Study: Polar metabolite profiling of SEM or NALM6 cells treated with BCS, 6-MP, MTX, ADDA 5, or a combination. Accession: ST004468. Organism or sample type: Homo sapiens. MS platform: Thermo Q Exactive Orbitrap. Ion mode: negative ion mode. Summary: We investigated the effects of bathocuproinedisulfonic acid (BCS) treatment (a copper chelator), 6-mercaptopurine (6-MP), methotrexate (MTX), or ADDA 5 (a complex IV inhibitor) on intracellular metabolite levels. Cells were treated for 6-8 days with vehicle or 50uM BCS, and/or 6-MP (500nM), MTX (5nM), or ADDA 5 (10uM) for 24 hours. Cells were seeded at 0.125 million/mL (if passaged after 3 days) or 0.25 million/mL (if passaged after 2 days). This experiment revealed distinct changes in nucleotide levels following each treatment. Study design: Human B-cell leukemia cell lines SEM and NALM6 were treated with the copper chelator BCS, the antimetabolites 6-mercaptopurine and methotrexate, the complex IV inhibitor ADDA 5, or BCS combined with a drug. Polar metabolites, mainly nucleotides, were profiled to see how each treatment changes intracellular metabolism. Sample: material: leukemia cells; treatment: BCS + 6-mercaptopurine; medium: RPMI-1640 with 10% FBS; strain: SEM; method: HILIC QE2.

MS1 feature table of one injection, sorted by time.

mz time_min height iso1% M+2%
243.990 6.23 6.2e5 - -
76.748 6.23 6.0e5 - -
199.023 6.23 5.7e5 - -
316.040 6.23 5.6e5 - -
288.975 6.23 5.5e5 - -
368.010 6.23 5.4e5 - -
310.977 6.23 5.2e5 - -
286.919 6.23 5.1e5 - -
593.981 6.23 5.1e5 - -
584.977 6.23 4.9e5 - -
372.026 6.23 4.5e5 - -
203.083 6.23 4.4e5 - -
167.989 6.23 4.2e5 - -
413.085 6.23 4.1e5 - -
192.031 6.23 4.1e5 - -
229.977 6.23 3.5e5 - -
230.995 6.23 3.1e5 - -
406.992 6.23 3.1e5 - -
152.037 6.23 3.0e5 - -
407.028 6.23 2.9e5 - -
294.993 6.23 2.8e5 - -
460.900 6.23 2.6e5 - -
627.947 6.23 2.6e5 - -
136.995 6.23 2.5e5 - -
290.991 6.23 2.4e5 - -
338.958 6.23 2.4e5 - -
345.001 6.23 2.4e5 - -
335.062 6.23 2.3e5 - -
377.052 6.23 2.2e5 - -
126.970 6.23 2.1e5 - -
292.965 6.23 2.0e5 - -
295.885 6.23 1.9e5 - -
395.166 6.26 1.1e6 - -
135.031 6.26 7.0e5 - -
244.008 6.26 3.6e5 - -
151.995 6.26 3.2e5 - -
123.058 6.26 2.8e5 - -
258.977 6.28 4.7e5 - -
226.009 6.28 3.6e5 - -
305.970 6.28 3.4e5 - -
257.959 6.28 2.6e5 - -
232.994 6.31 3.1e5 - -
214.988 6.31 2.6e5 - -
168.014 6.31 2.4e5 - -
234.986 6.31 1.8e5 - -
234.970 6.31 1.7e5 - -
139.987 6.31 1.7e5 - -
199.019 6.31 1.7e5 - -
232.986 6.31 1.7e5 - -
379.979 6.33 2.6e6 - -
537.010 6.33 2.5e6 - -
351.012 6.33 2.5e6 18 11
625.952 6.33 1.7e6 16 -
347.026 6.33 1.6e6 - -
594.980 6.33 1.5e6 - -
436.046 6.33 1.5e6 - -
408.047 6.33 1.4e6 - -
246.024 6.33 1.4e6 - -
378.971 6.33 1.2e6 - -
321.985 6.33 1.0e6 - -
306.967 6.33 1.0e6 - -
278.984 6.33 9.8e5 - -
270.043 6.33 9.5e5 - -
382.967 6.33 9.3e5 - -
307.000 6.33 9.1e5 - -
416.948 6.33 7.8e5 - -
262.988 6.33 7.2e5 - -
593.981 6.33 5.8e5 - -
458.904 6.33 5.4e5 - -
306.844 6.33 4.8e5 - -
425.004 6.33 4.5e5 - -
427.055 6.33 4.4e5 - -
364.062 6.33 4.3e5 - -
426.955 6.33 4.0e5 - -
382.982 6.33 3.6e5 - -
408.060 6.33 3.5e5 - -
381.975 6.33 2.7e5 - -
599.020 6.33 2.7e5 - -
323.062 6.33 2.5e5 - -
310.987 6.33 2.0e5 - -
364.052 6.33 1.7e5 - -
275.980 6.33 2.7e6 - -
277.944 6.33 2.5e6 - -
245.972 6.33 2.5e6 - -
242.982 6.33 1.2e6 - -
245.982 6.33 1.1e6 - -
366.987 6.33 7.6e5 - -
230.010 6.33 5.8e5 - -
228.979 6.33 5.1e5 - -
410.960 6.33 3.6e5 - -
177.980 6.33 3.5e5 - -
241.021 6.33 3.5e5 - -
261.949 6.33 3.3e5 - -
229.977 6.33 2.9e5 - -
247.968 6.33 2.1e5 - -
274.000 6.35 2.5e6 11 9
280.058 6.35 3.3e5 - -
279.940 6.35 2.8e5 - -
261.215 6.35 2.6e5 - -
261.966 6.35 2.5e5 - -
